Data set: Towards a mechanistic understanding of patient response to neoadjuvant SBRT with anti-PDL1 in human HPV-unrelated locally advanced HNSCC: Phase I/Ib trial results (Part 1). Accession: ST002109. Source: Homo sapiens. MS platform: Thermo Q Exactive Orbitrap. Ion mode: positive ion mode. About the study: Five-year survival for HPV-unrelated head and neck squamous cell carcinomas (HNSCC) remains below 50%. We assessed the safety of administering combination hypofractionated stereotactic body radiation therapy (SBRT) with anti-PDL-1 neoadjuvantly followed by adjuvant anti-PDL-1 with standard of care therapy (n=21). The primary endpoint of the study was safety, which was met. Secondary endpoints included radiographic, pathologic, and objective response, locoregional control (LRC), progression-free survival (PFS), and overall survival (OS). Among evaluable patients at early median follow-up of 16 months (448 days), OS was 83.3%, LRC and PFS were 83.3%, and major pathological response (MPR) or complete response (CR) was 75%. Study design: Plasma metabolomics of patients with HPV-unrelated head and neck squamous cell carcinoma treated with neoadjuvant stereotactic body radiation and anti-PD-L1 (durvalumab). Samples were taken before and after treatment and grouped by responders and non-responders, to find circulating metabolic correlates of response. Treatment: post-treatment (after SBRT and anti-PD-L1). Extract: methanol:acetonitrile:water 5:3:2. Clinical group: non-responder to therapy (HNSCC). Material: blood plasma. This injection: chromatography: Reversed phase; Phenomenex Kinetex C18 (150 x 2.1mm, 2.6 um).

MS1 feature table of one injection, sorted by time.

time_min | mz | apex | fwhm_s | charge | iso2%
2.42 | 161.078 | 1.2e4 | 6 | - | -
2.42 | 140.126 | 1.1e4 | 12 | - | -
2.42 | 147.079 | 1.1e4 | 14 | - | -
2.42 | 186.131 | 1.1e4 | 7 | - | -
2.42 | 184.957 | 1.0e4 | 15 | - | -
2.42 | 87.045 | 1.0e4 | 24 | - | -
2.42 | 216.124 | 1.0e4 | 8 | - | -
2.42 | 230.103 | 1.0e4 | 6 | - | -
2.42 | 643.368 | 9.5e3 | 2 | - | -
2.42 | 154.050 | 8.6e3 | 8 | - | -
2.42 | 203.092 | 8.5e3 | 4 | - | -
2.42 | 192.088 | 8.4e3 | 3 | - | -
2.42 | 109.059 | 7.2e3 | 4 | - | -
2.43 | 128.045 | 1.5e4 | 10 | - | -
2.43 | 136.075 | 1.3e4 | 5 | - | -
2.43 | 156.102 | 1.3e4 | 15 | - | -
2.43 | 81.018 | 1.1e4 | 21 | - | -
2.43 | 86.072 | 1.0e4 | 13 | - | -
2.43 | 368.424 | 8.0e3 | 2 | - | -
2.43 | 102.068 | 8.0e3 | 6 | - | -
2.43 | 156.042 | 9.7e3 | 3 | - | -
2.44 | 488.321 | 2.1e4 | 2 | - | -
2.44 | 284.331 | 1.8e4 | 5 | - | -
2.44 | 139.112 | 8.6e3 | 3 | - | -
2.45 | 374.098 | 1.2e4 | 12 | - | -
2.45 | 79.022 | 2.4e5 | 32 | - | -
2.45 | 129.046 | 1.6e4 | 32 | - | -
2.45 | 115.076 | 1.5e4 | 12 | - | -
2.45 | 170.081 | 1.5e4 | 15 | - | -
2.45 | 168.113 | 1.1e4 | 3 | - | -
2.45 | 126.030 | 1.0e4 | 5 | - | -
2.45 | 170.117 | 1.0e4 | 6 | - | -
2.46 | 85.048 | 1.5e4 | 28 | - | -
2.46 | 124.076 | 1.2e4 | 12 | - | -
2.46 | 170.096 | 9.0e3 | 3 | - | -
2.46 | 281.247 | 8.4e3 | 3 | - | -
2.47 | 238.130 | 1.5e5 | 18 | 1 | -
2.47 | 127.039 | 1.2e5 | 26 | - | -
2.47 | 143.034 | 6.0e4 | 13 | - | -
2.47 | 129.055 | 3.1e4 | 12 | - | -
2.47 | 131.053 | 1.8e4 | 11 | - | -
2.47 | 299.079 | 1.7e4 | 13 | - | -
2.47 | 96.045 | 1.5e4 | 20 | - | -
2.47 | 465.128 | 1.4e4 | 10 | - | -
2.47 | 180.065 | 1.2e4 | 4 | - | -
2.47 | 207.033 | 1.2e4 | 12 | - | -
2.47 | 156.065 | 1.1e4 | 34 | - | -
2.47 | 119.054 | 1.0e4 | 4 | - | -
2.47 | 180.113 | 9.4e3 | 6 | - | -
2.47 | 101.048 | 8.8e3 | 2 | - | -
2.47 | 82.639 | 3.5e4 | 4 | - | -
2.47 | 83.081 | 2.6e4 | 3 | - | -
2.47 | 851.438 | 2.4e4 | 2 | - | -
2.47 | 480.157 | 1.6e4 | 3 | - | -
2.47 | 610.183 | 1.4e4 | 10 | - | -
2.47 | 132.066 | 1.4e4 | 18 | - | -
2.47 | 196.119 | 1.4e4 | 8 | - | -
2.47 | 139.157 | 1.4e4 | 3 | - | -
2.47 | 141.015 | 1.3e4 | 5 | - | -
2.47 | 73.077 | 1.1e4 | 12 | - | -
2.47 | 234.098 | 1.0e4 | 6 | - | -
2.47 | 219.123 | 1.0e4 | 4 | - | -
2.47 | 248.059 | 1.0e4 | 8 | - | -
2.47 | 116.053 | 1.0e4 | 10 | - | -
2.47 | 160.080 | 9.4e3 | 6 | - | -
2.47 | 216.088 | 9.2e3 | 9 | - | -
2.47 | 114.079 | 9.1e3 | 6 | - | -
2.47 | 192.088 | 8.5e3 | 4 | - | -
2.47 | 161.078 | 8.0e3 | 4 | - | -
2.47 | 150.077 | 7.8e3 | 7 | - | -
2.48 | 112.896 | 1.2e4 | 3 | - | -
2.48 | 147.056 | 9.0e3 | 3 | - | -
2.49 | 241.074 | 1.3e4 | 8 | - | -
2.49 | 228.232 | 9.1e3 | 8 | - | -
2.49 | 123.069 | 8.5e3 | 5 | - | -
2.49 | 140.036 | 7.4e3 | 5 | - | -
2.49 | 343.295 | 3.1e4 | 11 | 1 | -
2.49 | 796.581 | 2.3e4 | 11 | - | -
2.49 | 725.556 | 1.6e4 | 6 | - | -
2.49 | 132.987 | 1.4e4 | 27 | - | -
2.49 | 771.571 | 1.3e4 | 6 | - | -
2.49 | 145.097 | 1.3e4 | 19 | - | -
2.49 | 544.337 | 1.2e4 | 8 | - | -
2.49 | 254.248 | 9.1e3 | 6 | - | -
2.49 | 70.030 | 8.9e3 | 6 | - | -
2.49 | 167.082 | 7.5e3 | 4 | - | -
2.50 | 135.003 | 1.6e4 | 18 | - | -
2.51 | 750.542 | 1.2e4 | 2 | - | -
2.51 | 752.557 | 1.0e4 | 6 | - | -
2.52 | 103.956 | 1.3e4 | 8 | - | -
2.52 | 132.003 | 1.1e4 | 4 | - | -
2.52 | 166.061 | 1.0e4 | 14 | - | -
2.53 | 256.263 | 8.7e3 | 19 | - | -
2.53 | 654.331 | 1.4e5 | 2 | 1 | -
2.53 | 637.304 | 5.6e4 | 2 | - | -
2.53 | 659.286 | 3.4e4 | 2 | - | -
2.53 | 682.362 | 2.1e4 | 2 | - | -
2.53 | 136.076 | 1.2e4 | 10 | - | -
2.53 | 122.925 | 1.1e4 | 6 | - | -
2.53 | 281.165 | 8.6e3 | 5 | - | -
2.53 | 196.119 | 8.5e3 | 3 | - | -
2.55 | 114.103 | 1.4e4 | 9 | - | -
2.55 | 128.045 | 1.2e4 | 5 | - | -
2.55 | 122.084 | 9.5e3 | 5 | - | -
2.55 | 179.129 | 8.7e3 | 3 | - | -
2.55 | 281.247 | 8.4e3 | 4 | - | -
2.55 | 194.140 | 7.8e3 | 3 | - | -
2.55 | 82.638 | 3.1e4 | 2 | - | -
2.55 | 83.486 | 2.9e4 | 5 | - | -
2.55 | 83.040 | 2.7e4 | 10 | - | -
2.55 | 236.998 | 1.2e4 | 30 | - | -
2.55 | 279.231 | 1.2e4 | 2 | - | -
2.55 | 813.618 | 1.2e4 | 6 | - | -
2.55 | 227.154 | 8.6e3 | 4 | - | -
2.55 | 696.649 | 8.4e3 | 8 | - | -
2.56 | 166.086 | 9.8e3 | 10 | - | -
2.56 | 151.087 | 9.2e3 | 8 | - | -
2.57 | 548.300 | 4.0e4 | 2 | - | -
2.57 | 531.274 | 2.5e4 | 2 | - | -
2.57 | 675.543 | 1.5e4 | 24 | - | -
2.57 | 550.628 | 1.4e4 | 11 | - | -
2.57 | 556.441 | 1.4e4 | 5 | - | -
2.57 | 702.561 | 1.1e4 | 6 | - | -
2.57 | 523.358 | 1.0e4 | 6 | - | -
2.57 | 830.564 | 7.9e3 | 3 | - | -
2.57 | 338.341 | 2.4e5 | 3 | 1 | -
2.57 | 468.389 | 1.9e4 | 6 | - | -
2.57 | 424.363 | 1.6e4 | 6 | - | -
2.59 | 204.124 | 9.7e3 | 10 | - | -
2.59 | 67.030 | 9.2e3 | 6 | - | -
2.59 | 189.077 | 8.5e3 | 8 | - | -
2.59 | 83.082 | 2.1e4 | 4 | - | -
2.59 | 130.098 | 9.5e3 | 2 | - | -
2.59 | 90.092 | 9.0e3 | 6 | - | -
2.59 | 134.045 | 7.8e3 | 2 | - | -
2.59 | 124.076 | 7.6e3 | 3 | - | -
2.59 | 102.068 | 6.7e3 | 5 | - | -
2.59 | 72.058 | 6.1e3 | 3 | - | -
2.60 | 879.469 | 3.0e4 | 2 | - | -
2.60 | 874.515 | 3.0e4 | 2 | - | -
2.60 | 115.076 | 1.2e4 | 3 | - | -
2.60 | 76.059 | 1.1e4 | 3 | - | -
2.60 | 101.048 | 9.8e3 | 6 | - | -
2.60 | 192.101 | 8.7e3 | 8 | - | -
2.60 | 114.043 | 8.2e3 | 3 | - | -
2.61 | 126.074 | 1.2e4 | 31 | - | -
2.61 | 166.061 | 1.1e4 | 3 | - | -
2.61 | 160.097 | 1.1e4 | 6 | - | -
2.61 | 180.065 | 9.2e3 | 6 | - | -
2.61 | 196.119 | 8.0e3 | 3 | - | -
2.61 | 115.070 | 7.3e3 | 3 | - | -
2.62 | 140.037 | 8.9e3 | 7 | - | -
2.62 | 158.964 | 1.3e4 | 15 | - | -
2.63 | 119.082 | 1.3e4 | 8 | - | -
2.63 | 103.087 | 1.0e4 | 8 | - | -
2.63 | 158.056 | 8.9e3 | 3 | - | -
2.63 | 69.071 | 8.8e3 | 10 | - | -
2.63 | 145.097 | 8.4e3 | 10 | - | -
2.63 | 154.050 | 6.4e3 | 3 | - | -
2.64 | 465.127 | 1.6e4 | 3 | - | -
2.64 | 811.667 | 1.4e4 | 26 | - | -
2.64 | 111.067 | 1.1e4 | 3 | - | -
2.64 | 518.322 | 1.1e4 | 21 | - | -
2.64 | 160.080 | 9.4e3 | 4 | - | -
2.64 | 140.126 | 8.9e3 | 6 | - | -
2.64 | 186.131 | 7.9e3 | 5 | - | -
2.64 | 178.097 | 7.5e3 | 3 | - | -
2.65 | 86.037 | 8.1e3 | 5 | - | -
2.65 | 121.975 | 2.3e4 | 4 | - | -
2.65 | 430.389 | 1.4e4 | 3 | - | -
2.65 | 209.103 | 1.1e4 | 29 | - | -
2.65 | 192.124 | 1.0e4 | 3 | - | -
2.66 | 146.117 | 4.8e4 | 3 | - | -
2.66 | 756.551 | 4.1e4 | 17 | - | -
2.66 | 428.373 | 3.4e4 | 3 | - | -
2.66 | 394.352 | 3.3e4 | 8 | - | -
2.66 | 105.111 | 2.3e4 | 6 | - | -
2.66 | 156.042 | 1.6e4 | 5 | - | -
2.66 | 480.308 | 1.6e4 | 42 | - | -
2.66 | 254.248 | 1.3e4 | 17 | - | -
2.66 | 136.112 | 8.6e3 | 4 | - | -
2.67 | 355.282 | 1.3e4 | 8 | - | -
2.67 | 186.087 | 1.3e4 | 34 | - | -
2.67 | 129.102 | 9.0e3 | 9 | - | -
2.67 | 137.065 | 8.7e3 | 9 | - | -
2.67 | 156.102 | 8.5e3 | 9 | - | -
2.67 | 150.077 | 7.5e3 | 4 | - | -
2.67 | 391.284 | 1.0e4 | 7 | - | -
2.67 | 73.077 | 9.3e3 | 6 | - | -
2.67 | 179.056 | 9.1e3 | 5 | - | -
2.67 | 207.033 | 7.8e3 | 2 | - | -
2.68 | 82.639 | 2.0e4 | 10 | - | -
2.68 | 112.896 | 1.7e4 | 11 | - | -
2.68 | 122.925 | 1.6e4 | 4 | - | -
2.68 | 240.232 | 1.6e4 | 32 | - | -
2.68 | 100.113 | 1.3e4 | 26 | - | -
2.68 | 99.045 | 1.3e4 | 14 | - | -
2.68 | 333.299 | 1.2e4 | 5 | - | -
2.68 | 268.263 | 9.6e3 | 2 | - | -
2.68 | 179.129 | 9.4e3 | 2 | - | -
2.68 | 866.538 | 9.3e3 | 5 | - | -
2.68 | 632.806 | 8.8e3 | 3 | - | -
2.68 | 170.096 | 8.2e3 | 5 | - | -
2.68 | 429.374 | 8.1e3 | 4 | - | -
2.69 | 438.378 | 3.2e4 | 8 | - | -
2.69 | 350.326 | 2.0e4 | 9 | - | -
2.69 | 96.922 | 1.8e4 | 12 | - | -
2.69 | 526.431 | 3.0e4 | 7 | - | -
2.69 | 570.457 | 2.2e4 | 8 | - | -
2.69 | 754.535 | 1.7e4 | 17 | - | -
2.69 | 614.483 | 1.5e4 | 4 | - | -
2.69 | 443.334 | 9.5e3 | 5 | - | -
2.69 | 116.046 | 8.7e3 | 9 | - | -
2.69 | 750.541 | 7.3e3 | 3 | - | -
2.70 | 101.048 | 1.2e4 | 7 | - | -
2.70 | 115.076 | 1.0e4 | 9 | - | -
2.70 | 109.102 | 9.9e3 | 15 | - | -
2.70 | 595.135 | 9.4e3 | 6 | - | -
2.70 | 124.076 | 9.3e3 | 4 | - | -
2.70 | 161.078 | 8.4e3 | 8 | - | -
2.70 | 154.093 | 8.1e3 | 2 | - | -
2.70 | 215.104 | 7.1e3 | 4 | - | -
2.71 | 482.405 | 3.3e4 | 7 | - | -
2.71 | 794.565 | 2.0e4 | 17 | - | -
2.71 | 742.535 | 1.7e4 | 11 | - | -
2.71 | 162.077 | 1.3e4 | 11 | - | -
2.71 | 497.343 | 1.1e4 | 5 | - | -
2.71 | 395.356 | 9.6e3 | 4 | - | -
2.71 | 377.326 | 9.4e3 | 5 | - | -
2.71 | 219.107 | 9.1e3 | 2 | - | -
2.71 | 70.030 | 8.9e3 | 3 | - | -
2.71 | 228.232 | 8.3e3 | 3 | - | -
2.71 | 241.074 | 8.1e3 | 3 | - | -
2.71 | 439.382 | 7.9e3 | 4 | - | -
2.71 | 178.097 | 8.0e3 | 4 | - | -
2.72 | 257.114 | 1.2e4 | 12 | - | -
2.72 | 116.053 | 1.0e4 | 12 | - | -
2.72 | 106.040 | 9.7e3 | 7 | - | -
2.73 | 83.082 | 1.7e4 | 3 | - | -
2.73 | 216.124 | 8.1e3 | 6 | - | -
2.73 | 554.175 | 1.1e5 | 3 | - | -
2.73 | 555.176 | 6.2e4 | 2 | 1 | -
2.73 | 538.149 | 1.1e4 | 4 | - | -
2.73 | 267.268 | 9.7e3 | 8 | - | -
2.74 | 281.051 | 1.4e4 | 6 | - | -
2.74 | 611.167 | 1.2e4 | 3 | - | -
2.74 | 124.059 | 1.1e4 | 17 | - | -
2.74 | 248.059 | 1.0e4 | 16 | - | -
2.74 | 122.084 | 9.2e3 | 7 | - | -
2.74 | 230.103 | 9.2e3 | 6 | - | -
2.74 | 203.092 | 8.6e3 | 4 | - | -
2.74 | 206.057 | 7.5e3 | 4 | - | -
2.74 | 170.096 | 6.9e3 | 2 | - | -
2.75 | 169.145 | 1.3e4 | 9 | - | -
2.75 | 179.129 | 1.1e4 | 2 | - | -
2.75 | 168.113 | 1.0e4 | 9 | - | -
2.76 | 795.571 | 2.0e4 | 13 | - | -
2.76 | 281.247 | 1.4e4 | 9 | - | -
2.77 | 216.088 | 8.2e3 | 5 | - | -
2.78 | 158.056 | 1.2e4 | 4 | - | -
2.78 | 121.059 | 1.2e4 | 7 | - | -
2.78 | 124.076 | 1.0e4 | 4 | - | -
2.78 | 780.552 | 4.9e4 | 17 | - | -
2.78 | 497.343 | 1.1e4 | 4 | - | -
2.78 | 830.564 | 1.0e4 | 4 | - | -
2.78 | 136.112 | 9.8e3 | 2 | - | -
2.78 | 90.092 | 8.3e3 | 9 | - | -
2.79 | 774.599 | 7.7e4 | 10 | 1 | -
2.79 | 758.568 | 6.5e4 | 15 | - | -
2.79 | 735.572 | 5.3e4 | 13 | 1 | -
2.79 | 73.049 | 1.2e4 | 35 | - | -
2.79 | 224.012 | 1.1e4 | 7 | - | -
2.79 | 166.086 | 1.0e4 | 8 | - | -
2.79 | 132.066 | 8.6e3 | 6 | - | -
2.79 | 155.107 | 6.4e3 | 4 | - | -
2.80 | 269.226 | 6.8e4 | 2 | 1 | -
2.80 | 806.567 | 5.1e4 | 14 | - | -
2.80 | 194.140 | 9.5e3 | 6 | - | -
2.80 | 111.044 | 9.4e3 | 7 | - | -
2.80 | 391.284 | 7.5e3 | 5 | - | -
2.80 | 783.571 | 2.0e5 | 17 | - | -
2.80 | 762.590 | 9.6e4 | 17 | - | -
2.80 | 747.572 | 7.1e4 | 17 | - | -
2.80 | 772.584 | 6.3e4 | 17 | - | -
2.80 | 522.355 | 5.0e4 | 12 | - | -
2.80 | 146.117 | 4.2e4 | 3 | - | -
2.80 | 520.339 | 3.9e4 | 16 | - | -
2.80 | 184.073 | 3.2e4 | 15 | - | -
2.80 | 217.104 | 2.8e4 | 4 | - | -
2.80 | 83.040 | 2.7e4 | 4 | - | -
2.80 | 840.524 | 1.9e4 | 17 | 1 | -
2.80 | 369.351 | 1.7e4 | 4 | - | -
2.80 | 744.552 | 1.4e4 | 5 | - | -
2.80 | 702.562 | 1.3e4 | 4 | - | -
2.80 | 752.557 | 1.2e4 | 10 | - | -
2.81 | 158.964 | 1.1e4 | 10 | - | -
2.81 | 174.128 | 7.6e3 | 3 | - | -
2.83 | 196.119 | 8.7e3 | 4 | - | -
2.83 | 86.072 | 7.7e3 | 5 | - | -
2.83 | 178.097 | 7.6e3 | 4 | - | -
2.84 | 113.060 | 4.3e4 | 3 | - | -
2.84 | 83.040 | 2.4e4 | 3 | - | -
2.84 | 154.134 | 1.2e4 | 12 | - | -
2.84 | 112.095 | 1.0e4 | 3 | - | -
2.84 | 356.070 | 9.7e3 | 14 | - | -
2.84 | 72.058 | 8.8e3 | 4 | - | -
2.85 | 83.081 | 2.7e4 | 8 | - | -
2.85 | 736.575 | 1.5e4 | 3 | - | -
2.86 | 87.045 | 1.1e4 | 5 | - | -
2.86 | 234.098 | 1.0e4 | 5 | - | -
2.86 | 226.216 | 7.8e3 | 2 | - | -
2.86 | 374.098 | 1.5e4 | 21 | - | -
2.86 | 465.128 | 1.2e4 | 6 | - | -
2.86 | 125.035 | 1.0e4 | 4 | - | -
2.87 | 110.035 | 8.3e3 | 3 | - | -
2.88 | 169.145 | 1.2e4 | 6 | - | -
2.88 | 636.758 | 3.2e4 | 24 | - | -
2.88 | 83.487 | 2.9e4 | 2 | - | -
2.88 | 696.648 | 1.0e4 | 3 | - | -
2.89 | 105.043 | 2.0e5 | 3 | - | -
2.89 | 146.117 | 3.9e4 | 7 | - | -
2.89 | 268.263 | 2.6e4 | 5 | - | -
2.89 | 771.571 | 2.0e4 | 12 | - | -
2.89 | 256.263 | 1.5e4 | 23 | - | -
2.89 | 224.012 | 1.5e4 | 4 | - | -
2.89 | 556.173 | 1.2e4 | 4 | - | -
2.89 | 213.983 | 7.3e3 | 4 | - | -
2.89 | 147.079 | 1.5e4 | 19 | - | -
2.89 | 199.180 | 1.4e4 | 32 | - | -
2.89 | 129.046 | 1.0e4 | 3 | - | -
2.90 | 113.060 | 5.2e4 | 5 | - | -
2.90 | 233.138 | 9.8e3 | 5 | - | -
2.90 | 215.104 | 9.5e3 | 7 | - | -
2.91 | 84.045 | 2.4e5 | 8 | - | -
2.91 | 189.077 | 1.3e4 | 20 | - | -
2.91 | 73.048 | 1.3e4 | 4 | - | -
2.91 | 160.080 | 1.2e4 | 6 | - | -
2.91 | 115.076 | 1.2e4 | 4 | - | -
2.91 | 282.279 | 1.2e4 | 5 | - | -
2.91 | 109.102 | 1.1e4 | 6 | - | -
2.91 | 83.037 | 9.9e3 | 2 | - | -
2.91 | 452.394 | 1.2e4 | 3 | - | -
2.92 | 614.776 | 1.9e4 | 17 | - | -
2.92 | 478.292 | 1.7e4 | 11 | - | -
2.92 | 523.359 | 1.5e4 | 19 | - | -
2.92 | 168.065 | 1.3e4 | 5 | - | -
2.92 | 811.667 | 1.3e4 | 6 | - | -
2.92 | 222.098 | 1.1e4 | 5 | - | -
2.93 | 121.051 | 1.0e4 | 7 | - | -
2.93 | 109.059 | 9.4e3 | 7 | - | -
2.93 | 369.351 | 3.5e4 | 7 | - | -
2.93 | 469.389 | 2.6e4 | 4 | - | -
2.93 | 544.338 | 1.8e4 | 4 | - | -
2.93 | 696.649 | 1.3e4 | 5 | - | -
2.93 | 496.420 | 1.3e4 | 2 | - | -
2.93 | 408.368 | 1.2e4 | 5 | - | -
2.93 | 542.321 | 1.2e4 | 3 | - | -
2.93 | 127.106 | 1.1e4 | 4 | - | -
2.93 | 180.124 | 1.0e4 | 6 | - | -
2.93 | 245.114 | 8.7e3 | 4 | - | -
2.95 | 108.056 | 1.5e5 | 26 | - | -
2.95 | 216.124 | 1.2e4 | 10 | - | -
2.95 | 178.097 | 1.1e4 | 5 | - | -
2.95 | 127.062 | 8.7e3 | 5 | - | -
2.95 | 113.060 | 5.9e4 | 7 | - | -
2.95 | 83.486 | 2.5e4 | 8 | - | -
2.95 | 184.957 | 1.9e4 | 5 | - | -
2.95 | 114.043 | 1.5e4 | 13 | - | -
2.95 | 86.037 | 1.4e4 | 12 | - | -
2.95 | 103.087 | 1.3e4 | 14 | - | -
2.95 | 129.102 | 1.3e4 | 11 | - | -
2.95 | 85.053 | 1.3e4 | 14 | - | -
2.95 | 100.027 | 1.2e4 | 11 | - | -
2.95 | 72.058 | 1.1e4 | 5 | - | -
2.95 | 186.131 | 1.1e4 | 5 | - | -
2.95 | 391.284 | 9.2e3 | 4 | - | -
2.96 | 85.062 | 1.1e4 | 2 | - | -
2.97 | 83.081 | 3.3e4 | 11 | - | -
2.97 | 555.176 | 1.5e4 | 4 | - | -
2.97 | 99.019 | 1.3e4 | 4 | - | -
2.99 | 112.095 | 1.6e4 | 5 | - | -
2.99 | 219.107 | 1.4e4 | 11 | - | -
2.99 | 429.088 | 1.3e4 | 3 | - | -
2.99 | 156.102 | 1.1e4 | 3 | - | -
2.99 | 143.045 | 1.1e4 | 10 | - | -
2.99 | 83.486 | 2.9e4 | 9 | - | -
2.99 | 85.068 | 1.8e4 | 5 | - | -
2.99 | 148.074 | 1.3e4 | 5 | - | -
2.99 | 160.080 | 9.9e3 | 5 | - | -
3.00 | 226.180 | 4.8e4 | 2 | - | -
3.00 | 408.308 | 2.3e4 | 2 | - | -
3.00 | 209.154 | 2.6e4 | 3 | - | -
3.00 | 281.165 | 1.3e4 | 12 | - | -
3.01 | 614.775 | 1.2e4 | 2 | - | -
3.01 | 356.070 | 1.0e4 | 2 | - | -
3.01 | 151.069 | 9.4e3 | 4 | - | -
3.01 | 180.065 | 9.0e3 | 2 | - | -
3.02 | 536.165 | 4.9e4 | 8 | 1 | -
3.02 | 556.173 | 1.2e4 | 2 | - | -
3.02 | 248.059 | 1.2e4 | 9 | - | -
